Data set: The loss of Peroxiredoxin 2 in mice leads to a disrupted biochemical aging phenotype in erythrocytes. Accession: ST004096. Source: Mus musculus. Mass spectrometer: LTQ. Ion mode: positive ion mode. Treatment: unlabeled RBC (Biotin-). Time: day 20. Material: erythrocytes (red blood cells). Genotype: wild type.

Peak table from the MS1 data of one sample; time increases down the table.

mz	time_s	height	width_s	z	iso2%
565.0	213	8.9e3	2	-	-
360.1	213	5.8e4	1	-	-
415.1	213	5.6e4	2	-	-
219.1	213	5.4e4	3	-	-
594.0	213	4.7e4	2	-	-
414.2	213	4.1e4	2	-	-
594.9	213	3.8e4	2	-	-
595.9	213	3.2e4	2	-	-
359.3	213	3.1e4	2	-	-
228.1	213	2.5e4	2	-	-
381.0	213	2.1e4	4	-	-
516.9	213	1.2e4	2	-	-
332.7	213	1.1e4	4	-	-
608.6	213	8.5e3	3	-	-
639.9	213	8.0e3	2	-	-
457.7	213	7.2e3	2	-	-
452.0	213	6.8e3	2	-	-
562.0	213	6.6e3	3	-	-
448.7	214	3.8e4	2	-	-
418.3	214	3.6e4	4	-	-
612.0	214	2.5e4	3	1	-
375.4	214	2.1e4	2	-	-
563.1	214	2.0e4	2	-	-
443.8	214	1.9e4	4	-	-
459.1	214	1.8e4	2	-	-
456.2	214	1.3e4	4	-	-
600.3	214	1.2e4	2	-	-
616.1	214	1.0e4	2	-	-
604.0	214	9.5e3	2	-	-
431.5	214	8.8e3	2	-	-
469.9	214	8.7e3	2	-	-
406.1	214	7.6e3	5	-	-
438.0	214	7.4e3	2	-	-
520.3	214	7.0e3	3	-	-
583.9	214	6.7e3	4	-	-
537.2	214	6.7e3	4	-	-
472.5	214	6.6e3	3	-	-
333.3	214	6.2e3	3	-	-
454.9	214	6.0e3	4	-	-
134.2	214	5.1e4	4	-	-
611.0	214	3.6e4	2	1	-
610.0	214	2.8e4	3	-	-
578.0	214	2.7e4	4	-	-
298.0	214	2.6e4	5	-	-
289.0	214	2.6e4	3	-	-
399.2	214	2.4e4	4	-	-
413.2	214	2.3e4	3	-	-
422.1	214	1.8e4	3	-	-
307.0	214	1.6e4	3	-	-
332.2	214	1.5e4	4	-	-
461.0	214	1.3e4	3	-	-
292.1	214	1.2e4	4	-	-
400.4	214	1.2e4	2	-	-
353.1	214	1.0e4	2	-	-
459.7	214	8.8e3	3	-	-
607.9	214	7.4e3	3	-	-
439.2	214	7.3e3	9	-	-
373.3	214	6.6e3	6	-	-
464.0	215	5.8e4	3	1	-
357.0	215	2.1e4	4	1	-
696.5	215	2.1e4	2	1	-
296.1	215	1.9e4	3	-	-
311.0	215	1.9e4	2	-	-
265.1	215	1.5e4	4	-	-
429.1	215	1.0e4	3	-	-
421.1	215	8.9e3	1	-	-
340.0	215	8.9e3	2	-	-
405.0	215	7.3e3	3	-	-
297.0	215	2.9e4	3	-	-
119.1	215	1.3e4	15	-	-
326.9	215	6.2e3	4	-	-
364.2	215	2.1e4	2	-	-
365.1	215	9.7e3	2	-	-
294.1	216	9.8e3	7	-	-
412.5	216	9.5e3	11	-	-
141.2	216	1.5e4	22	-	-
267.2	216	1.1e4	4	-	-
262.1	217	1.4e4	3	-	-
344.1	217	1.1e4	3	-	-
332.0	217	7.8e3	10	-	-
390.3	217	6.7e3	5	-	-
333.0	217	5.9e3	5	-	-
343.1	217	1.1e4	3	-	-
407.9	217	7.2e3	4	-	-
334.1	217	6.5e3	8	-	-
453.6	217	6.4e3	5	-	-
338.1	218	9.0e3	5	-	-
519.0	218	7.4e3	3	-	-
190.0	218	5.3e4	3	-	-
379.2	219	2.8e4	2	1	-
740.3	219	9.8e3	2	1	-
362.4	219	7.4e3	1	-	-
434.1	219	6.3e3	6	-	-
463.9	219	4.8e4	2	1	-
386.3	219	1.8e4	2	-	-
393.2	219	9.3e3	2	-	-
145.1	220	2.2e4	19	-	-
411.1	221	2.0e4	7	-	-
433.2	221	6.4e3	2	-	-
411.6	221	2.5e4	9	-	-
